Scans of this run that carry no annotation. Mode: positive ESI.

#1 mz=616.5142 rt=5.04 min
productMz = [616.5094,599.4432,581.4755,581.4414,580.4345,558.4521,557.1536,555.3847,371.1061,339.2838,285.0400,283.0551,59.0637]
I = [100,3,2,4,4,1,20,3,2,2,4,3,6]

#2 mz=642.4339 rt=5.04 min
productMz = [642.4341,625.4051,505.3522,385.2994,105.0705]
I = [46,100,5,7,13]

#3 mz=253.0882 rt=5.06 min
productMz = [253.0875,195.0353,134.9791,116.9681,59.0627]
I = [13,100,5,71,34]

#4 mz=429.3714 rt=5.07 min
productMz = [429.3683,412.2724,371.0896,371.0535,353.0328,329.0186,327.0529,310.9906,205.1161,195.0311,165.0988,165.0884,163.0710,59.0632]
I = [53,16,20,100,14,19,18,13,11,44,21,51,10,27]

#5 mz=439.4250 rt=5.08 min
productMz = [439.4245,422.4166,422.3574,422.3195,421.3853,318.9928,275.0148,274.9668,240.1535,239.1610,239.1436,214.9670,102.0693,59.0638]
I = [100,8,28,10,25,7,13,6,23,9,19,12,8,83]

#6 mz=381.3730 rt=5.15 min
productMz = [320.9924,320.9739,298.9499,276.9992,260.9815,260.9537,252.0395,240.9915,238.9966,218.9434,216.9468,214.9550,195.1209,172.9418]
I = [100,91,34,57,47,39,31,26,72,29,64,57,31,60]

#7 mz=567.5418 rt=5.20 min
productMz = [567.5340,550.5065,550.4287,549.4160,535.4009,509.3039,509.2868,507.3520,485.3507,447.2732,429.3137,426.4176,426.4048,59.0623]
I = [100,3,5,5,4,12,9,3,9,28,4,3,5,20]

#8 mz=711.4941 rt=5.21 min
productMz = [711.4928,653.5218,651.3156,651.2814,651.1564,649.3110,649.2480,625.3108,605.2852,517.4734,444.3820,279.0957,123.1238,59.0622]
I = [100,2,2,2,8,4,2,4,6,50,2,2,2,6]

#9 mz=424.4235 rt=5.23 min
productMz = [407.3801,407.3375,239.1472,167.0335,151.0850,133.0914,133.0808,89.0631,59.0637,57.0678]
I = [11,48,100,6,19,10,8,6,3,3]

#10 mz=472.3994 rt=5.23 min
productMz = [472.3926,455.3909,455.3759,437.3730,329.9624,325.1922,267.2923,267.2719,153.0857,141.0896,137.1314,115.0739,113.0586,69.0726]
I = [100,17,23,17,5,20,4,7,10,3,3,4,17,9]

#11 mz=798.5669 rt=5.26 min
productMz = [798.5608,796.0055,780.5527,740.5101,723.5212,615.5231,615.4969,615.4635,520.4889,496.3386,184.0732,124.9981]
I = [100,1,14,1,1,1,2,2,1,1,15,1]

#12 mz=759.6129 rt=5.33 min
productMz = [742.5319,701.5585,371.0533,308.2950,306.2795,184.0731]
I = [9,100,5,11,4,32]

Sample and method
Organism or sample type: Mus musculus
Material: Plasma
Health: diabetic
Genotype: db/db diabetic
Method: positive ion mode
Study: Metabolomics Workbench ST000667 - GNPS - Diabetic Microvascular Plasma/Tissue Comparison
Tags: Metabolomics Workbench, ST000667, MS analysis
